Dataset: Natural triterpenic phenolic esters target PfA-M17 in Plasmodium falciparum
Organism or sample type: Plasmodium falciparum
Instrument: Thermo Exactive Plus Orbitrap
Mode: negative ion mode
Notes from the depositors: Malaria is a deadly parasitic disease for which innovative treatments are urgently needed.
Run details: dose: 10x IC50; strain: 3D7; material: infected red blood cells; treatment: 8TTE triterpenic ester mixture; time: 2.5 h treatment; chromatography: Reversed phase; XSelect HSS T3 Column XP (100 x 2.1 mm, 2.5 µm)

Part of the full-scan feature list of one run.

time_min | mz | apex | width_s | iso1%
20.09 | 344.199 | 8.3e5 | 6 | -
20.09 | 625.479 | 7.4e5 | 4 | -
20.09 | 454.328 | 6.2e5 | 7 | -
20.09 | 253.192 | 6.0e5 | 7 | -
20.09 | 389.265 | 5.2e5 | 23 | -
20.10 | 465.369 | 1.8e6 | 5 | 26
20.11 | 554.526 | 1.5e6 | 6 | 33
20.11 | 350.281 | 5.7e5 | 6 | -
20.12 | 358.259 | 3.1e6 | 7 | 20
20.12 | 302.233 | 2.5e6 | 4 | 18
20.12 | 479.385 | 2.0e6 | 6 | 29
20.12 | 372.286 | 1.4e6 | 6 | 19
20.12 | 493.328 | 8.3e5 | 19 | -
20.12 | 706.537 | 7.9e5 | 4 | 36
20.13 | 374.254 | 5.3e5 | 12 | -
20.14 | 339.301 | 8.9e5 | 8 | -
20.14 | 439.273 | 5.5e5 | 4 | -
20.15 | 361.270 | 3.4e6 | 5 | 20
20.15 | 365.280 | 2.7e6 | 8 | 23
20.15 | 511.374 | 7.9e5 | 10 | -
20.15 | 650.511 | 7.5e5 | 4 | 32
20.15 | 592.432 | 7.3e5 | 6 | -
20.15 | 390.247 | 5.2e5 | 6 | -
20.16 | 401.257 | 2.8e6 | 5 | 22
20.16 | 373.262 | 1.3e6 | 5 | -
20.16 | 461.302 | 1.2e6 | 6 | 26
20.16 | 373.234 | 1.1e6 | 9 | -
20.16 | 430.328 | 8.0e5 | 13 | -
20.16 | 569.453 | 6.4e5 | 5 | -
20.16 | 636.495 | 5.6e5 | 10 | -
20.16 | 398.218 | 5.2e5 | 4 | -
20.17 | 292.192 | 4.0e6 | 6 | 17
20.17 | 387.242 | 2.7e6 | 10 | -
20.17 | 320.200 | 1.8e6 | 9 | 17
20.17 | 347.234 | 1.5e6 | 7 | 23
20.17 | 389.239 | 8.1e5 | 10 | -
20.18 | 338.270 | 1.5e6 | 8 | 22
20.18 | 465.296 | 1.3e6 | 12 | 28
20.18 | 391.273 | 1.1e6 | 18 | -
20.19 | 346.239 | 1.2e6 | 6 | -
20.19 | 433.345 | 7.9e5 | 5 | -
20.19 | 433.270 | 5.2e5 | 11 | -
20.20 | 296.223 | 1.9e6 | 6 | 20
20.20 | 453.297 | 1.9e6 | 6 | 25
20.20 | 378.265 | 1.3e6 | 5 | 28
20.20 | 328.249 | 1.3e6 | 7 | -
20.20 | 313.213 | 1.3e6 | 9 | -
20.20 | 484.375 | 1.2e6 | 6 | 31
20.20 | 567.437 | 1.2e6 | 5 | 37
20.20 | 654.541 | 9.3e5 | 4 | 35
20.20 | 251.176 | 6.7e5 | 4 | -
20.20 | 460.331 | 6.1e5 | 5 | -
20.20 | 393.276 | 5.4e6 | 6 | 23
20.20 | 318.184 | 5.1e6 | 5 | 20
20.20 | 371.291 | 4.6e6 | 11 | 22
20.20 | 370.259 | 2.5e6 | 7 | 22
20.20 | 562.422 | 1.2e6 | 4 | 35
20.20 | 367.212 | 8.0e5 | 5 | -
20.20 | 312.182 | 6.8e5 | 27 | -
20.21 | 509.359 | 2.1e6 | 6 | 29
20.21 | 405.275 | 1.7e6 | 20 | 26
20.21 | 448.306 | 1.6e6 | 4 | 28
20.21 | 482.359 | 7.4e5 | 6 | -
20.21 | 297.254 | 7.1e5 | 16 | -
20.21 | 341.225 | 6.6e5 | 5 | -
20.21 | 400.233 | 6.2e5 | 4 | -
20.21 | 424.306 | 5.2e5 | 7 | -
20.22 | 398.291 | 8.3e5 | 31 | -
20.22 | 330.264 | 8.0e5 | 6 | -
20.22 | 391.260 | 6.6e5 | 31 | -
20.22 | 553.422 | 6.0e5 | 4 | -
20.22 | 464.301 | 5.5e5 | 6 | 44
20.22 | 478.353 | 5.4e5 | 3 | -
20.23 | 380.244 | 1.9e6 | 5 | 21
20.24 | 270.207 | 4.5e6 | 7 | 17
20.24 | 465.369 | 2.9e6 | 5 | 30
20.24 | 412.289 | 2.4e6 | 9 | -
20.24 | 326.222 | 7.8e5 | 6 | -
20.24 | 546.427 | 5.5e5 | 4 | -
20.25 | 398.254 | 4.0e6 | 10 | 22
20.25 | 429.296 | 3.9e6 | 15 | 23
20.25 | 401.301 | 2.8e6 | 8 | 20
20.25 | 408.275 | 2.7e6 | 5 | 25
20.25 | 405.252 | 2.1e6 | 6 | -
20.25 | 412.270 | 1.9e6 | 6 | 23
20.25 | 288.218 | 1.9e6 | 6 | 15
20.25 | 437.301 | 1.6e6 | 54 | -
20.25 | 537.427 | 1.0e6 | 4 | 32
20.25 | 493.364 | 9.6e5 | 7 | 29
20.25 | 515.333 | 7.1e5 | 8 | -
20.25 | 447.322 | 7.0e5 | 6 | -
20.25 | 596.427 | 6.7e5 | 6 | -
20.25 | 277.228 | 6.7e5 | 5 | -
20.25 | 497.323 | 6.5e5 | 7 | -
20.25 | 407.249 | 6.3e5 | 6 | -
20.25 | 497.395 | 5.3e5 | 8 | -
20.26 | 533.432 | 1.8e6 | 4 | 39
20.26 | 473.278 | 1.6e6 | 6 | 27
20.26 | 416.265 | 1.5e6 | 10 | 27
20.26 | 362.253 | 5.9e5 | 6 | -
20.26 | 551.442 | 5.8e5 | 4 | -
20.27 | 354.265 | 4.0e6 | 6 | 22
20.27 | 302.189 | 3.2e6 | 4 | 17
20.27 | 310.238 | 1.4e6 | 6 | 18
20.28 | 309.254 | 3.3e6 | 5 | 20
20.28 | 345.231 | 2.9e6 | 4 | 14
20.28 | 335.210 | 2.7e6 | 4 | 16
20.28 | 371.254 | 2.3e6 | 9 | 18
20.28 | 387.286 | 2.0e6 | 12 | 22
20.28 | 353.317 | 9.8e5 | 8 | 23
20.28 | 360.253 | 5.4e5 | 4 | -
20.28 | 444.307 | 5.3e5 | 7 | -
20.29 | 469.328 | 1.6e6 | 16 | 28
20.29 | 439.273 | 1.0e6 | 4 | 29
20.29 | 455.421 | 6.6e5 | 13 | -
20.30 | 350.233 | 3.6e6 | 6 | 20
20.30 | 463.317 | 3.4e6 | 6 | 26
20.31 | 335.233 | 4.6e6 | 5 | 20
20.31 | 481.400 | 2.1e6 | 6 | 34
20.31 | 401.265 | 8.7e5 | 5 | -
20.32 | 619.435 | 3.1e6 | 4 | 34
20.33 | 334.238 | 1.5e6 | 9 | 22
20.34 | 263.165 | 2.3e6 | 11 | 19
20.34 | 568.541 | 9.3e5 | 7 | 40
20.34 | 410.302 | 8.8e5 | 6 | -
20.34 | 378.337 | 5.5e5 | 6 | -
20.34 | 329.244 | 1.1e6 | 7 | 21
20.35 | 326.306 | 2.8e6 | 42 | -
20.35 | 435.286 | 2.5e6 | 7 | 27
20.35 | 385.307 | 1.5e6 | 8 | 24
20.35 | 433.247 | 1.1e6 | 6 | 19
20.35 | 443.385 | 8.0e5 | 5 | 30
20.35 | 434.290 | 7.3e5 | 6 | -
20.36 | 466.364 | 1.5e6 | 5 | 27
20.36 | 421.270 | 1.0e6 | 7 | 29
20.36 | 415.353 | 5.5e5 | 6 | -
20.37 | 414.305 | 5.5e6 | 9 | 12
20.37 | 297.254 | 4.3e6 | 4 | 17
20.37 | 333.231 | 3.7e6 | 4 | -
20.37 | 471.343 | 5.2e5 | 11 | -
20.38 | 332.224 | 3.9e6 | 8 | 18
20.38 | 461.302 | 1.5e6 | 9 | 31
20.38 | 335.228 | 1.2e6 | 5 | -
20.38 | 297.152 | 1.1e6 | 6 | 18
20.38 | 368.199 | 6.8e5 | 4 | -
20.39 | 340.212 | 2.1e6 | 19 | -
20.39 | 375.241 | 1.7e6 | 5 | 19
20.39 | 479.312 | 9.4e5 | 25 | 31
20.39 | 457.328 | 5.6e5 | 54 | -
20.40 | 262.181 | 3.7e6 | 5 | 16
20.40 | 465.296 | 1.6e6 | 6 | 25
20.40 | 407.280 | 9.9e5 | 4 | -
20.40 | 279.244 | 8.4e5 | 4 | -
20.40 | 469.437 | 6.2e5 | 12 | 35
20.41 | 437.338 | 2.6e6 | 6 | 28
20.41 | 308.223 | 1.3e6 | 8 | -
20.41 | 568.469 | 6.3e5 | 4 | -
20.42 | 288.218 | 1.0e6 | 9 | -
20.42 | 610.479 | 7.6e5 | 4 | 35
20.42 | 640.490 | 7.5e5 | 4 | 39
20.42 | 624.495 | 7.3e5 | 5 | 42
20.42 | 364.260 | 5.7e5 | 5 | -
20.42 | 553.422 | 5.3e5 | 6 | -
20.44 | 414.333 | 2.7e6 | 6 | 24
20.44 | 376.232 | 2.4e6 | 5 | -
20.44 | 375.235 | 1.3e6 | 5 | 15
20.44 | 570.448 | 9.3e5 | 4 | 35
20.44 | 331.228 | 6.5e5 | 5 | -
20.44 | 265.180 | 5.7e5 | 8 | -
20.45 | 354.312 | 8.5e5 | 6 | 23
20.45 | 400.270 | 6.6e5 | 11 | -
20.46 | 347.234 | 1.0e6 | 6 | 26
20.46 | 390.289 | 8.3e5 | 6 | -
20.46 | 405.312 | 5.7e5 | 28 | -
20.47 | 343.296 | 3.4e6 | 5 | 21
20.47 | 336.254 | 1.0e6 | 23 | 20
20.47 | 331.260 | 8.0e5 | 11 | -
20.47 | 323.270 | 6.4e5 | 12 | -
20.48 | 368.244 | 3.0e6 | 6 | 22
20.48 | 397.307 | 3.8e6 | 6 | 25
20.48 | 267.208 | 3.4e6 | 7 | 17
20.48 | 250.181 | 1.6e6 | 11 | 16
20.48 | 422.291 | 1.0e6 | 11 | 26
20.49 | 425.338 | 3.6e6 | 5 | 26
20.49 | 407.291 | 2.7e6 | 6 | 24
20.49 | 375.265 | 2.7e6 | 6 | 25
20.49 | 467.312 | 1.3e6 | 7 | 25
20.49 | 373.262 | 1.3e6 | 5 | -
20.49 | 393.348 | 1.1e6 | 6 | 26
20.49 | 371.327 | 1.0e6 | 5 | 22
20.49 | 428.265 | 6.1e5 | 8 | -
20.49 | 457.290 | 5.8e5 | 5 | -
20.50 | 340.249 | 4.4e6 | 11 | 21
20.50 | 414.297 | 2.1e6 | 6 | 20
20.50 | 447.307 | 7.2e5 | 7 | -
20.50 | 427.236 | 5.5e5 | 4 | -
20.51 | 401.257 | 8.9e5 | 5 | -
20.51 | 321.218 | 6.0e5 | 5 | -
20.52 | 365.280 | 2.8e6 | 6 | 23
20.52 | 346.202 | 8.0e5 | 7 | 20
20.53 | 320.223 | 1.8e6 | 6 | 20
20.53 | 298.238 | 1.4e6 | 7 | 17
20.53 | 447.323 | 5.2e5 | 6 | -
20.54 | 302.233 | 3.5e6 | 5 | 18
20.54 | 676.162 | 9.2e5 | 10 | 41
20.54 | 311.295 | 6.5e5 | 22 | -
20.54 | 535.375 | 6.2e5 | 6 | 28
20.56 | 307.239 | 1.1e6 | 6 | 17
20.57 | 523.375 | 3.9e6 | 6 | 31
20.57 | 279.233 | 7.4e5 | 10 | -
20.57 | 389.281 | 7.0e5 | 7 | 32
20.58 | 471.380 | 9.7e5 | 7 | 30
20.58 | 477.333 | 8.6e5 | 7 | 27
20.59 | 346.259 | 4.0e6 | 5 | 19
20.59 | 455.385 | 3.2e6 | 6 | 29
20.59 | 349.249 | 2.6e6 | 6 | 21
20.59 | 416.265 | 1.3e6 | 8 | 24
20.59 | 679.384 | 5.3e5 | 6 | 51
20.60 | 269.212 | 1.1e6 | 6 | 23
20.60 | 309.174 | 1.0e6 | 5 | -
20.60 | 254.249 | 8.9e5 | 5 | -
20.60 | 454.328 | 8.2e5 | 7 | 25
20.60 | 366.264 | 6.8e5 | 28 | -
20.60 | 410.291 | 5.4e5 | 7 | -
20.61 | 419.292 | 1.8e6 | 21 | 18
20.61 | 463.300 | 6.0e5 | 6 | -
20.61 | 491.349 | 6.0e5 | 12 | -
20.61 | 402.305 | 5.7e5 | 7 | -
20.62 | 453.333 | 2.2e6 | 19 | 27
20.62 | 316.249 | 6.6e5 | 5 | -
20.62 | 331.239 | 5.8e5 | 6 | -
20.63 | 370.259 | 2.6e6 | 6 | 20
20.63 | 403.237 | 8.6e5 | 7 | 23
20.64 | 385.343 | 3.6e6 | 5 | 24
20.64 | 447.360 | 7.3e5 | 12 | -
20.64 | 406.236 | 7.1e5 | 5 | -
20.64 | 511.374 | 6.5e5 | 15 | 32
20.64 | 427.281 | 5.2e6 | 6 | 23
20.64 | 383.291 | 2.3e6 | 14 | -
20.64 | 389.257 | 2.0e6 | 6 | 22
20.64 | 476.385 | 1.2e6 | 6 | 32
20.64 | 354.284 | 9.4e5 | 6 | -
20.65 | 355.296 | 2.0e6 | 7 | 24
20.65 | 449.302 | 1.8e6 | 6 | -
20.65 | 252.160 | 1.1e6 | 6 | -
20.65 | 443.312 | 7.1e5 | 48 | 21
20.65 | 321.254 | 7.1e5 | 5 | -
20.65 | 321.218 | 6.0e5 | 7 | -
20.66 | 348.254 | 2.8e6 | 6 | 21
20.66 | 452.385 | 1.6e6 | 6 | 27
20.67 | 415.317 | 3.6e6 | 8 | 26
20.67 | 391.273 | 1.0e6 | 8 | 22
20.67 | 445.307 | 9.6e5 | 6 | 24
20.67 | 310.238 | 6.8e5 | 7 | -
20.68 | 361.262 | 3.2e6 | 5 | 20
20.68 | 325.286 | 2.9e6 | 5 | 20
20.68 | 481.400 | 2.6e6 | 6 | 30
20.68 | 455.421 | 2.1e6 | 11 | 31
20.68 | 413.337 | 1.1e6 | 6 | 25
20.68 | 388.226 | 8.6e5 | 5 | 25
20.68 | 440.301 | 6.6e5 | 6 | -
20.69 | 386.291 | 4.2e6 | 6 | 22
20.69 | 353.317 | 1.1e6 | 7 | 21
20.70 | 302.233 | 2.0e6 | 5 | 18
20.70 | 311.168 | 1.5e6 | 9 | 18
20.71 | 465.333 | 1.8e6 | 7 | 26
20.73 | 523.374 | 4.9e6 | 6 | 32
20.73 | 277.180 | 6.5e5 | 6 | -
20.73 | 526.458 | 6.5e5 | 13 | -
20.74 | 357.239 | 2.0e6 | 5 | 20
20.74 | 379.296 | 8.1e5 | 17 | 24
20.74 | 353.200 | 6.0e5 | 5 | -
20.75 | 271.227 | 1.1e6 | 7 | 19
20.75 | 439.281 | 1.0e6 | 6 | 27
20.75 | 459.299 | 9.3e5 | 14 | 30
20.76 | 262.181 | 2.1e6 | 5 | 18
20.76 | 256.192 | 1.5e6 | 6 | 15
20.76 | 379.260 | 1.2e6 | 6 | 25
20.77 | 466.364 | 1.0e6 | 6 | 28
20.77 | 384.295 | 5.6e5 | 14 | -
20.78 | 399.322 | 4.5e6 | 15 | 23
20.79 | 439.317 | 3.9e6 | 7 | 25
20.79 | 744.555 | 1.0e6 | 37 | -
20.79 | 596.573 | 8.2e5 | 5 | 35
20.79 | 473.322 | 7.1e5 | 6 | -
20.79 | 470.359 | 5.2e5 | 10 | -
20.80 | 449.302 | 2.6e6 | 5 | 28
20.80 | 447.307 | 1.5e6 | 10 | -
20.80 | 747.517 | 1.2e6 | 42 | 39
20.80 | 403.296 | 1.2e6 | 9 | 14
20.80 | 373.307 | 1.1e6 | 6 | 21
20.80 | 493.364 | 6.7e5 | 21 | 39
20.80 | 740.471 | 6.4e5 | 13 | -
20.81 | 322.238 | 1.5e6 | 8 | 18
20.81 | 321.231 | 8.8e5 | 4 | -
20.81 | 638.403 | 6.4e5 | 11 | 36
20.81 | 293.187 | 6.4e5 | 5 | -
20.82 | 269.223 | 5.5e6 | 7 | 17
20.82 | 428.348 | 5.4e6 | 6 | 25
20.82 | 413.374 | 9.2e5 | 10 | 25
20.82 | 368.328 | 7.4e5 | 6 | -
20.82 | 398.310 | 7.2e5 | 13 | -
20.82 | 430.328 | 6.3e5 | 21 | -
20.82 | 389.291 | 5.7e5 | 8 | -
20.83 | 352.249 | 2.3e6 | 7 | 22
20.83 | 264.197 | 1.5e6 | 7 | 16
20.83 | 404.305 | 1.3e6 | 5 | -
20.83 | 414.286 | 8.0e5 | 15 | 30
20.83 | 380.280 | 7.8e5 | 10 | 22
20.83 | 385.343 | 7.4e5 | 7 | 24
20.84 | 453.369 | 1.5e6 | 11 | 30
20.84 | 455.349 | 1.2e6 | 11 | 25
20.84 | 373.262 | 1.1e6 | 7 | 21
20.85 | 359.255 | 4.5e6 | 6 | 19
20.85 | 481.328 | 2.7e6 | 6 | 28
20.85 | 457.284 | 6.7e5 | 6 | 27
20.86 | 445.307 | 1.5e6 | 5 | 29
20.86 | 415.354 | 5.5e5 | 8 | -
20.87 | 390.265 | 1.9e6 | 6 | 20
20.87 | 469.328 | 1.7e6 | 14 | 27
20.88 | 404.268 | 1.6e6 | 6 | 20
20.88 | 471.346 | 8.2e5 | 5 | 32
20.88 | 456.344 | 7.2e5 | 7 | 21
20.89 | 412.270 | 3.8e6 | 5 | 24
20.90 | 469.364 | 2.1e6 | 7 | 26
20.90 | 451.317 | 1.6e6 | 22 | 28
20.90 | 345.248 | 7.6e5 | 11 | -
20.91 | 407.327 | 2.1e6 | 8 | 25
20.92 | 453.333 | 3.0e6 | 7 | 26
20.92 | 482.359 | 7.3e5 | 9 | 27
20.92 | 363.242 | 5.5e5 | 8 | -
20.92 | 492.405 | 5.3e5 | 6 | 31
20.94 | 342.264 | 2.6e6 | 5 | 21
20.94 | 443.304 | 1.7e6 | 7 | 32
20.94 | 363.265 | 6.0e5 | 21 | 26
20.94 | 429.332 | 2.7e6 | 7 | 25
20.94 | 443.385 | 2.1e6 | 5 | 27
20.94 | 258.207 | 1.9e6 | 5 | 16
20.95 | 430.280 | 2.9e6 | 5 | 25
20.95 | 357.312 | 1.8e6 | 6 | 20
20.95 | 483.380 | 1.4e6 | 6 | 27
20.95 | 417.333 | 1.1e6 | 6 | 25
20.95 | 846.622 | 1.1e6 | 68 | -
20.95 | 816.575 | 1.1e6 | 88 | 52
20.95 | 779.625 | 8.3e5 | 4 | 48
20.96 | 477.315 | 2.5e6 | 5 | 23
20.96 | 407.268 | 1.5e6 | 5 | 19
20.96 | 432.312 | 1.5e6 | 5 | -
20.96 | 743.589 | 1.4e6 | 4 | 42
20.96 | 476.319 | 1.4e6 | 5 | -
20.96 | 401.308 | 5.9e5 | 2 | -
20.96 | 598.443 | 5.8e5 | 5 | -
20.98 | 293.179 | 5.4e6 | 4 | 15
20.98 | 334.238 | 3.2e6 | 4 | 22
20.98 | 713.578 | 2.7e6 | 4 | 48
20.98 | 357.275 | 1.5e6 | 7 | 20
20.98 | 435.286 | 8.9e5 | 5 | 25
20.99 | 346.240 | 3.6e6 | 5 | 16
20.99 | 432.384 | 1.9e6 | 6 | 32
20.99 | 656.521 | 1.6e6 | 4 | 42
20.99 | 568.432 | 1.2e6 | 6 | 32
20.99 | 376.262 | 9.2e5 | 6 | -
20.99 | 250.144 | 8.0e5 | 4 | -
20.99 | 262.181 | 6.4e5 | 7 | -
21.00 | 341.280 | 5.1e6 | 6 | 21
21.00 | 626.510 | 4.7e6 | 4 | 39
21.00 | 390.247 | 2.9e6 | 5 | 16
21.00 | 389.251 | 1.4e6 | 5 | 16
21.00 | 569.453 | 7.1e5 | 5 | 31
21.00 | 345.244 | 6.5e5 | 4 | -
21.00 | 625.515 | 5.3e5 | 4 | -
21.03 | 325.184 | 1.6e6 | 8 | 18
21.03 | 499.375 | 7.3e5 | 7 | 29
21.04 | 461.323 | 6.6e5 | 8 | 26
21.04 | 512.442 | 5.4e5 | 24 | 31
21.05 | 337.286 | 4.9e6 | 19 | 21
21.05 | 269.223 | 1.3e6 | 5 | 16
21.05 | 414.333 | 5.3e5 | 6 | -
21.06 | 399.359 | 1.4e6 | 8 | 28
21.06 | 324.254 | 7.2e5 | 6 | 24
21.07 | 465.333 | 5.0e6 | 5 | 27
21.08 | 343.296 | 1.4e6 | 5 | 20
21.10 | 374.265 | 9.5e5 | 6 | -
21.10 | 401.337 | 7.5e5 | 7 | 26
21.10 | 369.312 | 6.1e5 | 6 | 27
21.10 | 373.262 | 1.8e6 | 7 | -
21.10 | 451.354 | 7.8e5 | 11 | -
21.10 | 468.332 | 7.1e5 | 6 | 26
21.10 | 448.306 | 6.2e5 | 5 | 23
21.12 | 334.238 | 3.2e6 | 5 | 21
21.12 | 336.254 | 1.3e6 | 5 | 20
21.12 | 621.531 | 1.0e6 | 5 | 38
21.12 | 528.474 | 7.5e5 | 8 | 35
21.12 | 387.322 | 7.3e5 | 5 | -
21.12 | 544.267 | 5.2e5 | 5 | -
21.13 | 471.347 | 4.1e6 | 5 | 30
21.13 | 355.296 | 3.9e6 | 10 | 22
21.13 | 389.263 | 1.4e6 | 6 | 19
21.13 | 344.259 | 1.4e6 | 6 | 16
21.13 | 367.296 | 1.2e6 | 6 | 21
